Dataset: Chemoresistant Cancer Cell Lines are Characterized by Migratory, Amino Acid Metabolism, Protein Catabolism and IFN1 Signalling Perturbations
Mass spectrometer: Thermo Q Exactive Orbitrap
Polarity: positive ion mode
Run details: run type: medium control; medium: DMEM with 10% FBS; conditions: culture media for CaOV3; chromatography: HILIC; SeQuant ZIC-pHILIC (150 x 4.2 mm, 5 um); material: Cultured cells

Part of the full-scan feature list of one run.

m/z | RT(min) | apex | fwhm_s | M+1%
270.155 | 4.62 | 6.2e6 | 8 | -
481.211 | 4.68 | 7.1e6 | 13 | 27
373.233 | 4.71 | 1.0e8 | 26 | 21
178.086 | 4.72 | 5.8e6 | 45 | -
212.095 | 4.77 | 7.7e7 | 88 | 8
615.403 | 4.77 | 7.0e6 | 21 | -
180.066 | 4.77 | 5.5e6 | 16 | -
349.264 | 4.83 | 6.5e6 | 26 | 14
174.076 | 4.87 | 9.4e6 | 12 | 7
171.113 | 4.87 | 6.7e6 | 82 | 13
128.071 | 4.89 | 5.9e6 | 13 | -
145.004 | 4.94 | 4.2e6 | 5 | -
234.077 | 4.95 | 5.0e6 | 59 | -
144.991 | 5.03 | 7.0e6 | 55 | -
105.954 | 5.10 | 1.7e7 | 118 | -
103.955 | 5.12 | 3.2e7 | 120 | -
144.982 | 5.15 | 6.7e8 | 123 | 4
121.966 | 5.15 | 6.8e6 | 87 | -
235.913 | 5.16 | 1.3e8 | 143 | -
237.911 | 5.16 | 3.0e7 | 144 | 6
192.888 | 5.16 | 9.0e6 | 141 | -
145.979 | 5.18 | 5.2e6 | 121 | -
145.004 | 5.27 | 4.3e6 | 5 | -
114.091 | 5.34 | 2.9e7 | 67 | 7
233.915 | 5.45 | 1.5e8 | 140 | 5
236.917 | 5.47 | 7.4e6 | 135 | -
145.002 | 5.47 | 4.6e6 | 14 | -
194.886 | 5.65 | 8.0e6 | 142 | -
118.086 | 5.71 | 6.6e6 | 95 | -
353.116 | 5.75 | 7.7e7 | 39 | 17
375.098 | 5.75 | 1.1e7 | 49 | 21
309.127 | 5.75 | 4.8e6 | 37 | 19
144.987 | 5.97 | 7.8e6 | 13 | -
144.960 | 5.97 | 4.7e6 | 6 | -
322.847 | 5.98 | 6.7e7 | 227 | 7
326.844 | 5.98 | 4.0e7 | 227 | -
328.842 | 5.98 | 6.1e6 | 135 | 10
324.845 | 6.13 | 9.3e7 | 221 | -
281.820 | 6.13 | 4.3e6 | 125 | -
283.818 | 6.18 | 5.9e6 | 183 | -
413.778 | 6.27 | 3.7e7 | 131 | -
417.775 | 6.37 | 7.5e6 | 120 | -
325.849 | 6.48 | 6.4e6 | 216 | -
415.776 | 6.50 | 2.5e7 | 132 | -
504.709 | 6.50 | 1.4e7 | 72 | -
411.780 | 6.53 | 2.2e7 | 118 | -
502.711 | 6.75 | 1.6e7 | 68 | 10
506.708 | 6.78 | 6.5e6 | 61 | -
500.713 | 6.80 | 6.5e6 | 69 | -
593.642 | 6.87 | 5.9e6 | 57 | -
387.249 | 6.90 | 4.6e6 | 22 | 37
591.644 | 6.95 | 5.5e6 | 60 | -
340.259 | 6.97 | 2.2e8 | 20 | 41
410.326 | 6.97 | 1.6e7 | 15 | 31
470.370 | 6.98 | 9.5e7 | 15 | 30
455.350 | 6.98 | 1.3e7 | 16 | -
475.326 | 6.98 | 5.4e6 | 12 | 27
701.493 | 7.00 | 5.7e6 | 13 | 45
679.511 | 7.01 | 1.5e8 | 15 | 41
453.845 | 7.01 | 1.4e7 | 11 | -
244.201 | 7.01 | 8.0e6 | 6 | -
453.344 | 7.03 | 3.2e8 | 15 | 27
696.537 | 7.03 | 3.5e7 | 14 | 39
326.378 | 7.03 | 6.4e6 | 7 | 20
218.212 | 7.03 | 4.6e6 | 9 | -
227.175 | 7.04 | 4.4e8 | 7 | 13
352.132 | 7.04 | 4.1e7 | 5 | 16
151.097 | 7.04 | 9.6e6 | 5 | -
302.196 | 7.04 | 7.7e6 | 5 | -
168.123 | 7.04 | 4.4e6 | 5 | -
325.122 | 7.06 | 9.7e6 | 4 | -
358.207 | 7.07 | 5.7e6 | 4 | -
211.108 | 7.07 | 4.7e6 | 5 | -
355.063 | 7.09 | 1.5e8 | 5 | 22
194.081 | 7.09 | 7.1e7 | 4 | 11
180.066 | 7.09 | 3.2e7 | 5 | 12
515.170 | 7.09 | 2.8e7 | 5 | 28
174.055 | 7.09 | 1.2e7 | 5 | -
287.124 | 7.09 | 1.0e7 | 4 | 10
314.181 | 7.09 | 9.7e6 | 4 | -
181.108 | 7.09 | 9.0e6 | 5 | -
202.144 | 7.09 | 7.7e6 | 4 | -
279.091 | 7.09 | 6.4e6 | 5 | -
454.111 | 7.09 | 6.1e6 | 3 | -
413.288 | 7.09 | 5.6e6 | 5 | -
105.034 | 7.09 | 5.3e6 | 4 | -
208.154 | 7.09 | 5.2e6 | 4 | -
123.055 | 7.10 | 8.4e8 | 5 | 7
174.076 | 7.10 | 1.7e7 | 5 | 9
425.138 | 7.10 | 1.4e7 | 4 | -
128.071 | 7.10 | 1.1e7 | 5 | -
270.155 | 7.10 | 9.9e6 | 4 | -
190.050 | 7.10 | 6.4e6 | 4 | -
124.053 | 7.10 | 5.3e6 | 5 | -
146.060 | 7.10 | 4.9e6 | 4 | -
167.093 | 7.12 | 2.5e8 | 6 | 7
199.988 | 7.12 | 5.0e6 | 5 | -
263.096 | 7.15 | 1.4e7 | 11 | 13
202.180 | 7.19 | 9.3e6 | 23 | 15
144.970 | 7.21 | 4.6e6 | 177 | -
246.170 | 7.21 | 4.5e6 | 16 | -
144.987 | 7.28 | 8.2e6 | 11 | -
144.994 | 7.36 | 4.9e6 | 181 | -
144.992 | 7.37 | 5.5e6 | 19 | -
134.060 | 7.69 | 7.5e6 | 13 | -
273.029 | 7.69 | 6.2e6 | 15 | -
347.141 | 7.69 | 4.7e6 | 11 | -
170.081 | 7.72 | 4.8e8 | 14 | 8
152.071 | 7.72 | 2.4e7 | 15 | 9
361.962 | 7.72 | 5.3e6 | 13 | 11
196.064 | 7.87 | 2.1e7 | 17 | -
615.403 | 7.87 | 1.3e7 | 22 | 34
481.212 | 7.94 | 9.7e6 | 15 | 27
232.154 | 7.95 | 1.1e7 | 19 | -
373.233 | 8.00 | 4.5e6 | 78 | -
402.126 | 8.06 | 4.2e6 | 24 | -
134.081 | 8.27 | 5.1e6 | 13 | -
242.100 | 8.27 | 4.2e6 | 42 | -
234.077 | 8.28 | 5.8e6 | 35 | -
220.082 | 8.33 | 1.3e7 | 12 | 10
229.272 | 8.44 | 3.7e7 | 60 | -
228.269 | 8.50 | 2.4e8 | 58 | -
214.082 | 8.54 | 4.8e6 | 15 | -
220.118 | 8.57 | 1.3e8 | 15 | 10
574.225 | 8.59 | 1.1e7 | 13 | -
224.112 | 8.59 | 4.2e6 | 12 | -
353.116 | 8.65 | 5.0e8 | 15 | 18
705.225 | 8.65 | 5.7e7 | 12 | 36
309.127 | 8.65 | 2.1e7 | 15 | 20
245.095 | 8.65 | 1.1e7 | 15 | 14
597.206 | 8.65 | 5.8e6 | 15 | 36
727.207 | 8.66 | 9.7e6 | 19 | 39
160.042 | 8.66 | 6.0e6 | 15 | -
198.087 | 8.72 | 7.0e7 | 14 | 9
375.098 | 8.80 | 9.2e6 | 61 | 25
205.082 | 8.89 | 3.7e7 | 14 | 8
290.123 | 8.93 | 2.0e7 | 15 | 14
188.056 | 8.93 | 7.7e6 | 15 | 11
328.139 | 8.95 | 4.6e6 | 24 | 18
218.139 | 8.98 | 8.5e6 | 15 | 12
146.081 | 9.00 | 1.7e7 | 15 | -
144.973 | 9.09 | 4.1e6 | 35 | -
105.954 | 9.10 | 1.4e7 | 170 | -
171.076 | 9.12 | 7.9e6 | 15 | 11
121.966 | 9.15 | 5.9e6 | 175 | -
144.066 | 9.16 | 5.0e6 | 34 | -
145.979 | 9.21 | 4.7e6 | 177 | -
373.233 | 9.22 | 3.9e7 | 45 | 19
229.155 | 9.22 | 4.2e6 | 13 | 22
114.055 | 9.27 | 4.8e6 | 10 | -
114.057 | 9.28 | 6.1e6 | 10 | -
114.050 | 9.28 | 4.3e6 | 10 | -
136.048 | 9.30 | 4.1e6 | 15 | -
114.066 | 9.33 | 1.1e9 | 12 | 5
289.047 | 9.33 | 8.9e7 | 13 | -
227.125 | 9.33 | 8.3e7 | 8 | 8
291.045 | 9.33 | 3.9e7 | 13 | 9
115.064 | 9.33 | 1.3e7 | 12 | 7
219.013 | 9.33 | 1.1e7 | 15 | 9
305.947 | 9.33 | 7.4e6 | 14 | 9
396.878 | 9.33 | 5.6e6 | 13 | -
217.015 | 9.37 | 2.6e7 | 16 | 7
325.154 | 9.37 | 9.5e6 | 16 | 15
290.051 | 9.37 | 8.4e6 | 13 | -
114.081 | 9.37 | 7.6e6 | 6 | -
114.060 | 9.37 | 5.7e6 | 9 | -
145.003 | 9.40 | 4.6e6 | 10 | -
294.155 | 9.48 | 1.1e7 | 34 | 15
141.066 | 9.54 | 6.8e6 | 34 | -
190.071 | 9.59 | 1.3e7 | 20 | -
213.099 | 9.60 | 1.6e7 | 48 | -
166.072 | 9.63 | 4.7e6 | 16 | -
130.159 | 9.65 | 1.1e7 | 53 | -
377.174 | 9.65 | 1.0e7 | 16 | -
331.165 | 9.65 | 7.7e6 | 12 | -
149.060 | 9.65 | 4.1e6 | 15 | -
166.086 | 9.66 | 7.7e8 | 15 | 10
120.081 | 9.66 | 1.8e8 | 15 | 9
214.091 | 9.66 | 8.9e6 | 45 | -
176.114 | 9.68 | 4.1e7 | 15 | -
129.105 | 9.68 | 8.3e6 | 15 | -
118.065 | 9.68 | 4.4e6 | 15 | -
103.054 | 9.69 | 5.0e6 | 15 | -
269.035 | 9.71 | 4.5e6 | 16 | -
295.129 | 9.77 | 4.2e6 | 11 | -
234.077 | 9.80 | 1.0e7 | 45 | -
86.096 | 9.86 | 4.2e6 | 6 | -
171.113 | 9.90 | 7.3e6 | 214 | -
137.046 | 9.92 | 4.6e7 | 12 | 7
159.028 | 9.92 | 7.2e6 | 13 | 8
217.118 | 9.97 | 5.5e6 | 10 | -
112.051 | 9.98 | 5.0e6 | 12 | -
268.140 | 9.98 | 4.5e6 | 12 | 15
221.092 | 10.03 | 4.3e6 | 20 | -
132.119 | 10.22 | 7.1e6 | 19 | -
132.082 | 10.22 | 6.1e6 | 15 | -
132.092 | 10.24 | 1.2e7 | 19 | -
173.128 | 10.24 | 5.6e6 | 18 | 13
132.102 | 10.27 | 1.8e9 | 19 | 7
86.097 | 10.27 | 8.4e7 | 19 | -
139.119 | 10.27 | 6.6e7 | 18 | -
204.123 | 10.27 | 1.3e7 | 15 | 11
133.099 | 10.27 | 6.4e6 | 18 | -
324.110 | 10.27 | 4.9e6 | 12 | 29
115.087 | 10.28 | 1.2e7 | 15 | -
132.143 | 10.30 | 5.1e6 | 20 | -
261.144 | 10.33 | 3.0e7 | 38 | 12
209.092 | 10.36 | 1.2e7 | 17 | 15
130.050 | 10.45 | 6.5e8 | 19 | 6
259.092 | 10.50 | 2.1e8 | 17 | 11
171.076 | 10.50 | 1.3e7 | 19 | -
198.043 | 10.50 | 4.7e6 | 15 | -
130.060 | 10.50 | 4.6e6 | 15 | -
152.032 | 10.51 | 5.5e6 | 15 | -
162.076 | 10.56 | 5.8e6 | 12 | -
130.086 | 10.59 | 7.6e6 | 13 | -
261.087 | 10.65 | 1.2e7 | 16 | 10
239.106 | 10.66 | 8.7e7 | 20 | 9
164.092 | 10.66 | 1.3e7 | 13 | -
146.081 | 10.68 | 6.0e6 | 11 | -
370.200 | 10.71 | 2.4e7 | 15 | 19
132.122 | 10.71 | 4.7e6 | 15 | -
132.115 | 10.74 | 7.3e6 | 14 | -
212.059 | 10.75 | 1.5e7 | 25 | 7
343.189 | 10.75 | 1.1e7 | 22 | 15
132.094 | 10.75 | 1.0e7 | 17 | -
87.100 | 10.75 | 5.7e6 | 14 | -
324.110 | 10.75 | 5.6e6 | 12 | -
132.143 | 10.77 | 4.5e6 | 14 | -
118.086 | 10.80 | 7.0e8 | 14 | 6
343.153 | 10.80 | 2.7e7 | 15 | 15
221.035 | 10.80 | 6.2e6 | 16 | -
132.088 | 10.80 | 5.7e6 | 12 | -
234.041 | 10.83 | 4.7e6 | 17 | -
132.086 | 10.84 | 8.5e6 | 5 | -
118.072 | 10.84 | 4.7e6 | 5 | -
121.072 | 10.89 | 4.3e7 | 10 | 2
119.055 | 11.03 | 9.7e6 | 11 | -
361.110 | 11.04 | 4.5e6 | 10 | -
139.050 | 11.09 | 4.1e6 | 18 | -
211.980 | 11.10 | 1.1e7 | 18 | 6
133.032 | 11.12 | 1.1e8 | 14 | 5
150.058 | 11.13 | 7.8e8 | 14 | 5
104.053 | 11.13 | 1.8e7 | 14 | 5
253.007 | 11.15 | 3.7e7 | 20 | -
156.072 | 11.15 | 2.3e7 | 14 | -
255.005 | 11.15 | 1.7e7 | 20 | -
361.146 | 11.15 | 1.5e7 | 14 | 14
228.098 | 11.19 | 6.6e6 | 16 | -
138.055 | 11.19 | 4.5e6 | 12 | -
413.778 | 11.25 | 9.1e6 | 71 | 12
411.780 | 11.25 | 5.3e6 | 73 | -
341.262 | 11.27 | 9.7e6 | 173 | -
200.105 | 11.31 | 6.7e6 | 17 | -
188.071 | 11.33 | 3.5e7 | 18 | 13
192.138 | 11.33 | 1.2e7 | 55 | 17
204.134 | 11.33 | 1.1e7 | 17 | 10
227.079 | 11.33 | 4.8e6 | 18 | -
205.097 | 11.34 | 9.1e7 | 17 | 13
236.917 | 11.34 | 5.1e6 | 75 | -
218.128 | 11.38 | 2.2e7 | 17 | -
416.185 | 11.38 | 5.4e6 | 15 | 31
224.128 | 11.44 | 4.8e6 | 56 | -
112.051 | 11.63 | 7.3e6 | 15 | -
244.093 | 11.65 | 2.0e7 | 14 | 12
270.135 | 11.69 | 5.1e6 | 9 | -
148.097 | 11.72 | 3.0e7 | 14 | 7
145.047 | 11.74 | 4.3e6 | 15 | -
104.071 | 11.80 | 2.3e7 | 14 | 5
267.059 | 11.86 | 4.9e6 | 15 | -
234.077 | 11.89 | 2.1e7 | 21 | 9
130.086 | 11.94 | 5.3e6 | 25 | 8
212.095 | 12.04 | 2.8e8 | 79 | 8
329.174 | 12.06 | 9.5e6 | 18 | -
118.095 | 12.09 | 5.6e6 | 13 | -
118.086 | 12.12 | 6.9e8 | 14 | 6
124.100 | 12.12 | 3.2e7 | 15 | -
194.102 | 12.16 | 5.9e6 | 18 | -
327.158 | 12.31 | 1.9e7 | 19 | -
116.054 | 12.35 | 6.0e6 | 5 | -
116.060 | 12.38 | 8.9e6 | 6 | -
116.071 | 12.41 | 2.8e9 | 16 | 6
122.085 | 12.41 | 1.0e8 | 16 | -
231.134 | 12.41 | 3.7e7 | 11 | 11
219.019 | 12.41 | 1.3e7 | 18 | 10
138.053 | 12.41 | 8.7e6 | 10 | -
342.239 | 12.41 | 6.0e6 | 14 | 28
116.056 | 12.44 | 1.4e7 | 14 | -
117.068 | 12.44 | 1.0e7 | 17 | -
116.084 | 12.44 | 9.5e6 | 8 | -
116.089 | 12.44 | 5.5e6 | 8 | -
116.064 | 12.45 | 1.4e7 | 5 | -
116.082 | 12.45 | 1.1e7 | 17 | -
116.105 | 12.47 | 8.9e6 | 14 | -
158.093 | 12.53 | 1.1e7 | 12 | 9
116.087 | 12.54 | 9.1e6 | 15 | -
194.103 | 12.60 | 1.3e7 | 16 | -
233.125 | 12.62 | 5.3e7 | 14 | 9
160.133 | 12.65 | 4.3e6 | 14 | -
284.134 | 12.71 | 4.4e6 | 23 | -
162.113 | 12.72 | 1.3e8 | 15 | 8
146.118 | 12.72 | 7.2e6 | 14 | -
170.093 | 12.74 | 4.7e7 | 21 | 8
146.081 | 12.80 | 1.5e7 | 13 | 6
123.044 | 12.81 | 6.1e6 | 15 | 7
393.169 | 12.81 | 4.7e6 | 14 | 20
165.055 | 12.83 | 2.3e7 | 15 | -
234.077 | 12.83 | 2.1e7 | 25 | -
182.081 | 12.85 | 2.1e8 | 15 | 10
136.076 | 12.85 | 1.6e7 | 15 | 10
144.102 | 12.85 | 4.6e6 | 15 | -
175.058 | 12.86 | 3.3e7 | 13 | 5
192.109 | 12.86 | 8.2e6 | 15 | -
166.053 | 12.94 | 1.3e7 | 15 | -
170.048 | 12.94 | 4.7e6 | 18 | -
175.108 | 12.95 | 1.5e7 | 22 | 9
148.043 | 13.01 | 3.5e7 | 13 | 6
255.101 | 13.01 | 8.5e6 | 13 | 15
148.097 | 13.24 | 4.4e6 | 25 | -
166.053 | 13.35 | 3.3e7 | 15 | 6
104.071 | 13.44 | 6.0e6 | 19 | -
198.097 | 13.50 | 7.9e6 | 18 | -
244.079 | 13.51 | 4.1e6 | 20 | -
203.053 | 13.53 | 2.0e8 | 19 | 7
234.077 | 13.53 | 8.6e7 | 17 | 8
414.140 | 13.53 | 1.6e7 | 15 | 18
247.140 | 13.59 | 9.4e6 | 15 | -
180.087 | 13.63 | 1.6e7 | 28 | 7
284.134 | 13.75 | 6.5e7 | 18 | 13
266.123 | 13.78 | 4.9e6 | 14 | 14
280.092 | 13.81 | 4.4e6 | 19 | 11
258.110 | 13.83 | 2.9e7 | 13 | -
205.068 | 13.88 | 8.4e7 | 16 | 7
183.086 | 13.88 | 5.0e6 | 14 | -
309.129 | 13.95 | 4.6e7 | 14 | 12
331.111 | 13.98 | 4.9e6 | 14 | 15
632.847 | 14.18 | 9.8e6 | 28 | -
106.972 | 14.19 | 7.1e6 | 58 | -
884.794 | 14.19 | 4.8e6 | 21 | 14
380.900 | 14.21 | 1.9e7 | 33 | 7
716.830 | 14.21 | 8.4e6 | 25 | -
486.867 | 14.21 | 7.9e6 | 30 | 8
778.830 | 14.21 | 6.6e6 | 27 | 16
274.910 | 14.22 | 2.9e7 | 34 | 3
296.918 | 14.22 | 2.7e7 | 35 | 4
318.900 | 14.22 | 2.3e7 | 33 | 4
442.901 | 14.22 | 6.6e6 | 34 | -
570.847 | 14.22 | 5.9e6 | 24 | -
464.883 | 14.24 | 1.1e7 | 29 | -
402.882 | 14.24 | 1.1e7 | 30 | -
610.865 | 14.24 | 9.9e6 | 29 | -
800.812 | 14.24 | 6.7e6 | 26 | 16
424.864 | 14.24 | 5.6e6 | 31 | -
654.829 | 14.24 | 4.1e6 | 27 | -
132.066 | 14.25 | 2.0e8 | 24 | 6
234.918 | 14.25 | 5.7e7 | 39 | -
548.866 | 14.25 | 1.1e7 | 29 | 10
526.884 | 14.27 | 2.0e7 | 33 | -
694.847 | 14.27 | 8.5e6 | 28 | 11
362.241 | 14.27 | 4.7e6 | 75 | -
168.946 | 14.28 | 6.2e7 | 40 | 2
252.928 | 14.28 | 1.1e7 | 33 | -
358.918 | 14.28 | 1.1e7 | 35 | -
128.954 | 14.30 | 2.5e8 | 54 | 1
340.882 | 14.30 | 1.8e7 | 31 | 6
212.936 | 14.30 | 9.8e6 | 35 | -
380.875 | 14.30 | 9.7e6 | 30 | -
274.935 | 14.30 | 8.1e6 | 35 | -
446.846 | 14.30 | 7.1e6 | 25 | -
622.964 | 14.31 | 6.0e6 | 11 | 16
286.151 | 14.33 | 5.0e6 | 14 | 16
132.097 | 14.34 | 4.9e6 | 9 | -
132.077 | 14.37 | 1.0e9 | 13 | 4
309.017 | 14.37 | 5.4e6 | 14 | -
133.074 | 14.39 | 9.9e6 | 13 | -
154.059 | 14.39 | 9.5e6 | 14 | -
354.877 | 14.39 | 5.1e6 | 17 | -
500.860 | 14.40 | 5.3e6 | 15 | -
332.895 | 14.40 | 4.2e6 | 18 | -
132.085 | 14.42 | 6.4e6 | 12 | -
332.869 | 14.42 | 5.1e6 | 17 | -
228.902 | 14.42 | 4.3e6 | 21 | -
132.090 | 14.42 | 4.1e6 | 7 | -
204.056 | 14.43 | 1.7e7 | 27 | -
226.905 | 14.43 | 1.4e7 | 21 | -
292.876 | 14.43 | 1.2e7 | 20 | -
270.894 | 14.43 | 7.9e6 | 21 | -
225.035 | 14.43 | 5.4e6 | 15 | -
596.941 | 14.43 | 4.1e6 | 10 | -
162.951 | 14.45 | 4.4e6 | 15 | -
129.066 | 14.48 | 7.7e7 | 13 | 5
203.053 | 14.49 | 2.4e8 | 27 | -
475.326 | 14.49 | 2.9e7 | 80 | 29
383.116 | 14.49 | 8.3e6 | 21 | -
702.496 | 14.49 | 5.2e6 | 56 | 26
234.077 | 14.51 | 5.0e7 | 25 | 9
148.043 | 14.51 | 1.1e7 | 11 | -
249.157 | 14.51 | 9.7e6 | 28 | 16
178.059 | 14.51 | 9.3e6 | 13 | 8
395.215 | 14.53 | 5.3e6 | 51 | -
